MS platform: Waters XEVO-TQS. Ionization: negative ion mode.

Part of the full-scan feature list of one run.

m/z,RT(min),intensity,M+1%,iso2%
312.158,19.08,4.7e6,-,-
280.917,19.12,6.2e6,-,-
134.439,19.12,4.6e6,-,-
240.842,19.17,7.4e6,-,-
268.946,19.17,5.6e6,-,-
227.334,19.17,5.2e6,-,-
339.621,19.17,4.9e6,-,-
213.057,19.17,4.8e6,-,-
169.203,19.17,4.6e6,-,-
325.345,19.21,1.3e7,-,-
156.911,19.21,9.7e6,-,-
240.714,19.21,6.2e6,-,-
275.156,19.21,5.2e6,-,-
213.185,19.21,4.9e6,-,-
150.957,19.21,4.7e6,-,-
241.930,19.21,4.7e6,-,-
276.756,19.21,4.7e6,-,-
242.122,19.21,4.6e6,-,-
324.897,19.25,1.5e7,-,-
281.109,19.25,5.8e6,-,-
185.080,19.25,5.6e6,-,-
310.429,19.25,4.6e6,-,-
325.025,19.30,1.4e7,-,-
324.961,19.30,1.3e7,-,-
171.124,19.30,8.0e6,-,-
199.101,19.30,6.6e6,-,-
325.601,19.30,6.4e6,-,-
171.316,19.30,6.3e6,-,-
281.365,19.30,6.1e6,-,-
274.708,19.30,5.8e6,-,-
256.142,19.30,5.4e6,-,-
297.306,19.30,5.0e6,-,-
254.926,19.34,2.2e7,-,-
254.862,19.34,1.8e7,-,-
241.290,19.34,8.1e6,-,-
171.252,19.34,8.0e6,-,-
274.964,19.34,5.9e6,-,-
255.694,19.34,4.7e6,-,-
171.060,19.38,8.3e6,-,-
227.270,19.38,6.0e6,-,-
227.014,19.38,5.9e6,-,-
324.705,19.43,1.2e7,-,-
227.142,19.43,6.2e6,-,-
269.330,19.43,5.6e6,-,-
179.190,19.52,9.7e6,-,-
178.742,19.52,9.3e6,-,-
198.845,19.52,6.4e6,-,-
242.058,19.52,5.4e6,-,-
199.229,19.56,5.7e6,-,-
140.905,19.56,5.2e6,-,-
185.144,19.56,5.0e6,-,-
227.398,19.60,5.4e6,-,-
185.016,19.60,5.3e6,-,-
297.114,19.65,8.2e6,-,-
142.890,19.65,6.1e6,-,-
227.206,19.65,5.2e6,-,-
178.806,19.69,1.0e7,-,-
220.932,19.69,5.4e6,-,-
185.208,19.69,5.0e6,-,-
325.409,19.74,1.3e7,-,-
324.641,19.78,8.3e6,-,-
117.217,19.78,6.0e6,-,-
233.224,19.78,5.3e6,-,-
276.948,19.78,5.0e6,-,-
168.819,19.82,5.7e6,-,-
326.241,19.82,4.7e6,-,-
143.274,19.87,5.9e6,-,-
269.138,19.87,5.5e6,-,-
136.296,19.91,6.1e6,-,-
226.950,19.91,5.0e6,-,-
135.591,19.96,9.6e6,-,-
141.225,19.96,5.6e6,-,-
137.960,19.96,5.2e6,-,-
265.361,19.96,4.9e6,-,-
274.772,20.00,5.3e6,-,-
169.139,20.00,4.9e6,-,-
268.818,20.00,4.5e6,-,-
266.769,20.04,1.1e7,-,-
178.934,20.04,1.1e7,-,-
297.242,20.04,5.8e6,-,-
275.220,20.04,5.5e6,-,-
135.463,20.04,5.4e6,-,-
184.952,20.09,5.5e6,-,-
151.085,20.09,4.6e6,-,-
311.262,20.13,9.9e6,-,-
297.370,20.13,5.1e6,-,-
115.040,20.13,4.8e6,-,-
296.922,20.13,4.6e6,-,-
241.866,20.13,4.6e6,-,-
178.870,20.18,1.0e7,-,-
241.354,20.18,6.9e6,-,-
156.655,20.18,5.3e6,-,-
213.057,20.18,5.1e6,-,-
283.862,20.18,4.8e6,-,-
168.627,20.18,4.7e6,-,-
239.177,20.18,4.6e6,-,-
227.078,20.22,7.1e6,-,-
241.418,20.22,6.1e6,-,-
221.124,20.22,5.2e6,-,-
241.994,20.26,4.8e6,-,-
